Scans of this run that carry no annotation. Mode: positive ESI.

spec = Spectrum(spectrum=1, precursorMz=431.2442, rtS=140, mzs=[431.245, 317.185, 316.183, 315.180, 308.185, 297.169, 283.158, 282.157, 265.139, 224.149, 200.109, 184.113, 182.097, 175.087, 174.091, 164.084, 156.079, 154.063, 152.058, 149.072, 138.067, 136.087, 134.056, 120.055, 119.059, 117.028, 116.043, 110.069, 110.033, 109.073, 102.026, 99.014, 98.031, 95.056, 93.040, 84.013], intensities=[0.09, 0.03, 0.18, 1.00, 0.03, 0.08, 0.07, 0.27, 0.03, 0.03, 0.25, 0.07, 0.06, 0.08, 0.07, 0.04, 0.05, 0.07, 0.03, 0.11, 0.06, 0.11, 0.05, 0.02, 0.04, 0.07, 0.14, 0.07, 0.03, 0.04, 0.03, 0.28, 0.34, 0.02, 0.02, 0.40])

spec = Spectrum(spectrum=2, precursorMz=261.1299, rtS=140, mzs=[261.129, 185.076, 158.036, 157.053, 147.057, 134.057, 132.077, 132.018, 130.040, 129.077, 128.044, 128.008, 121.057, 120.054, 119.055, 118.033, 117.027, 116.043, 109.996, 107.056, 105.016, 103.025, 102.025, 100.048, 100.012, 99.015, 98.031, 97.996, 93.040, 91.023, 85.018, 84.997, 84.013, 82.035, 81.998, 70.032], intensities=[0.01, 0.01, 0.02, 0.03, 0.01, 0.11, 0.01, 0.01, 0.03, 0.01, 0.09, 0.07, 0.04, 1.00, 0.01, 0.03, 0.42, 0.32, 0.03, 0.01, 0.02, 0.13, 0.08, 0.01, 0.02, 0.30, 0.07, 0.02, 0.01, 0.02, 0.01, 0.08, 0.45, 0.01, 0.01, 0.03])

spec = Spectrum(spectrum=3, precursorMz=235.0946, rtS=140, mzs=[164.084, 142.025, 138.066, 136.087, 131.031, 128.080, 128.008, 127.007, 124.012, 120.055, 119.058, 117.027, 116.044, 110.069, 109.996, 104.005, 102.008, 100.014, 99.015, 98.031, 97.995, 95.054, 95.030, 94.038, 91.024, 85.016, 84.996, 84.013, 82.033, 81.997, 74.993, 73.973, 72.011, 71.015, 69.993, 60.975], intensities=[0.02, 0.07, 0.03, 0.04, 0.02, 0.04, 0.38, 0.04, 0.02, 0.02, 0.02, 0.09, 0.04, 0.06, 0.14, 0.02, 0.20, 0.05, 0.66, 0.30, 0.09, 0.04, 0.02, 0.02, 0.04, 0.04, 0.03, 1.00, 0.03, 0.08, 0.10, 0.11, 0.04, 0.02, 0.03, 0.02])

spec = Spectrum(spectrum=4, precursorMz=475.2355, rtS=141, mzs=[475.239, 392.195, 360.171, 359.171, 327.153, 326.149, 280.141, 252.145, 233.134, 219.080, 200.109, 187.051, 184.113, 182.098, 174.091, 166.100, 164.086, 161.039, 160.038, 156.079, 149.072, 146.022, 143.029, 142.025, 138.066, 136.087, 129.012, 128.008, 119.059, 114.028, 110.068, 110.033, 109.995, 109.072, 100.011, 84.013], intensities=[0.08, 0.06, 0.09, 0.17, 0.10, 0.37, 0.06, 0.07, 0.10, 0.21, 0.57, 0.07, 0.38, 0.14, 0.33, 0.07, 0.09, 0.05, 0.44, 0.19, 0.08, 0.08, 0.07, 0.92, 0.18, 0.23, 0.08, 1.00, 0.07, 0.06, 0.14, 0.06, 0.06, 0.09, 0.11, 0.21])

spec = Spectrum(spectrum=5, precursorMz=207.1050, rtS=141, mzs=[196.077, 188.049, 161.048, 154.099, 150.033, 147.055, 146.036, 144.019, 143.085, 138.066, 130.048, 129.042, 128.081, 128.009, 127.008, 123.055, 120.054, 118.038, 117.027, 112.086, 110.070, 107.057, 105.043, 102.025, 99.015, 98.030, 97.010, 95.053, 94.033, 85.018, 84.929, 84.013, 80.018, 79.023, 71.016, 67.019], intensities=[0.05, 0.03, 0.03, 0.04, 0.05, 0.03, 0.07, 0.06, 0.03, 0.07, 0.03, 0.03, 0.08, 0.03, 0.05, 0.03, 0.08, 0.09, 0.03, 0.03, 0.07, 0.05, 0.03, 0.06, 0.41, 0.12, 0.03, 0.05, 0.03, 0.04, 0.03, 1.00, 0.04, 0.04, 0.04, 0.03])

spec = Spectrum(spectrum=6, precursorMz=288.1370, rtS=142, mzs=[210.059, 207.058, 202.088, 195.057, 192.046, 184.109, 182.097, 180.046, 176.050, 175.087, 164.049, 163.037, 162.033, 143.094, 138.068, 138.031, 136.088, 136.050, 134.034, 129.076, 127.021, 126.028, 122.033, 120.054, 117.026, 116.044, 110.069, 110.034, 109.000, 99.015, 98.030, 96.999, 96.014, 95.055, 93.039, 84.013], intensities=[0.13, 0.09, 0.07, 0.21, 0.63, 0.07, 0.07, 0.13, 0.09, 0.08, 0.25, 0.09, 0.85, 0.06, 0.10, 0.08, 0.06, 0.07, 0.08, 0.18, 0.10, 0.13, 0.13, 0.08, 0.09, 0.19, 0.11, 0.08, 0.06, 0.76, 0.31, 0.15, 0.28, 0.08, 0.07, 1.00])

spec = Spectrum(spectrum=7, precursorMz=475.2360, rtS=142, mzs=[475.236, 392.194, 360.171, 359.171, 327.152, 326.149, 282.157, 252.145, 233.133, 219.079, 201.111, 200.109, 193.062, 187.051, 184.113, 182.097, 175.094, 174.091, 166.100, 164.085, 160.038, 156.079, 149.072, 146.021, 143.028, 142.025, 138.067, 136.087, 128.008, 124.012, 114.028, 110.068, 109.073, 100.010, 97.994, 84.013], intensities=[0.05, 0.07, 0.09, 0.24, 0.09, 0.43, 0.06, 0.07, 0.09, 0.21, 0.07, 0.58, 0.06, 0.06, 0.33, 0.12, 0.05, 0.34, 0.06, 0.11, 0.44, 0.20, 0.07, 0.08, 0.07, 0.94, 0.17, 0.22, 1.00, 0.06, 0.07, 0.12, 0.08, 0.09, 0.06, 0.28])

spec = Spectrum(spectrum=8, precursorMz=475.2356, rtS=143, mzs=[475.237, 392.193, 360.172, 359.172, 327.152, 326.150, 282.157, 233.133, 219.080, 201.112, 200.109, 187.051, 184.113, 182.097, 174.091, 166.101, 164.085, 160.038, 156.078, 149.073, 146.021, 143.029, 142.026, 138.067, 136.087, 129.012, 128.008, 124.012, 119.058, 114.027, 110.069, 110.033, 109.073, 100.011, 97.994, 84.013], intensities=[0.07, 0.08, 0.08, 0.24, 0.09, 0.39, 0.06, 0.09, 0.24, 0.06, 0.56, 0.07, 0.32, 0.14, 0.36, 0.06, 0.10, 0.40, 0.16, 0.07, 0.07, 0.09, 0.93, 0.18, 0.25, 0.07, 1.00, 0.05, 0.06, 0.05, 0.14, 0.07, 0.09, 0.12, 0.06, 0.26])

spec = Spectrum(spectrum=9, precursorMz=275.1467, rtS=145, mzs=[275.147, 258.119, 213.112, 212.110, 211.127, 198.092, 185.115, 184.113, 166.101, 165.117, 156.042, 152.084, 146.094, 142.025, 141.077, 131.027, 130.024, 128.008, 114.027, 102.026, 101.086, 100.083, 96.015, 85.017, 84.997, 84.013, 83.054], intensities=[0.01, 0.08, 0.03, 0.27, 0.02, 0.01, 0.01, 0.13, 0.04, 0.01, 0.02, 0.01, 0.16, 0.04, 0.03, 0.01, 0.18, 0.02, 0.04, 0.04, 0.06, 1.00, 0.02, 0.02, 0.02, 0.57, 0.06])

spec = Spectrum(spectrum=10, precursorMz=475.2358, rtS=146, mzs=[475.237, 360.173, 359.172, 327.152, 326.150, 315.180, 282.156, 233.134, 219.080, 201.114, 200.109, 184.113, 182.097, 174.091, 164.085, 160.038, 156.079, 149.072, 146.021, 143.028, 142.025, 138.067, 136.087, 129.012, 128.008, 124.013, 119.058, 116.043, 110.069, 109.074, 100.010, 99.014, 98.031, 95.056, 93.040, 84.013], intensities=[0.09, 0.06, 0.16, 0.06, 0.31, 0.21, 0.08, 0.07, 0.15, 0.06, 0.49, 0.29, 0.13, 0.30, 0.09, 0.35, 0.14, 0.09, 0.07, 0.07, 0.87, 0.17, 0.28, 0.06, 1.00, 0.07, 0.08, 0.06, 0.16, 0.11, 0.11, 0.07, 0.11, 0.06, 0.06, 0.33])

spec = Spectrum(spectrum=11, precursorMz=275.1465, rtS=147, mzs=[260.074, 258.117, 213.114, 212.111, 198.092, 184.115, 180.056, 170.059, 166.105, 164.024, 156.055, 153.083, 152.084, 146.094, 142.025, 131.025, 130.024, 128.009, 127.007, 120.054, 114.027, 110.041, 107.028, 103.024, 102.027, 101.087, 100.083, 99.011, 97.993, 96.014, 94.035, 91.026, 84.998, 84.013, 83.054, 70.031], intensities=[0.03, 0.05, 0.03, 0.20, 0.10, 0.13, 0.05, 0.04, 0.04, 0.02, 0.02, 0.03, 0.16, 0.12, 0.05, 0.05, 0.14, 0.12, 0.04, 0.04, 0.03, 0.04, 0.03, 0.05, 0.05, 0.08, 1.00, 0.03, 0.05, 0.04, 0.03, 0.04, 0.03, 0.59, 0.07, 0.03])

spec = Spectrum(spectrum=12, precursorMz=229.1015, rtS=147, mzs=[227.160, 186.085, 184.023, 169.028, 167.027, 165.069, 156.054, 152.120, 147.064, 143.005, 142.028, 137.069, 131.033, 129.012, 128.046, 128.009, 127.006, 123.054, 119.054, 116.043, 111.974, 110.035, 109.997, 109.074, 109.003, 107.057, 99.014, 98.033, 97.994, 93.041, 84.997, 84.050, 84.013, 82.033, 81.997, 70.032], intensities=[0.26, 0.28, 0.11, 0.26, 0.26, 0.61, 0.13, 0.11, 0.14, 0.17, 0.23, 0.12, 0.10, 0.13, 0.13, 0.82, 1.00, 0.15, 0.10, 0.19, 0.18, 0.37, 0.25, 0.13, 0.13, 0.14, 0.25, 0.10, 0.28, 0.13, 0.22, 0.12, 0.91, 0.25, 0.23, 0.12])

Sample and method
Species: Amanita gemmata
Acquired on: impact HD
Sample: setting: wild collected, mushroom festival, rural; extract: methanol; material: mushroom fruiting body tissue
Data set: Mount Pisgah Mushrooms 2019 Samples
Tags: Mushrooms, Mount Pisgah
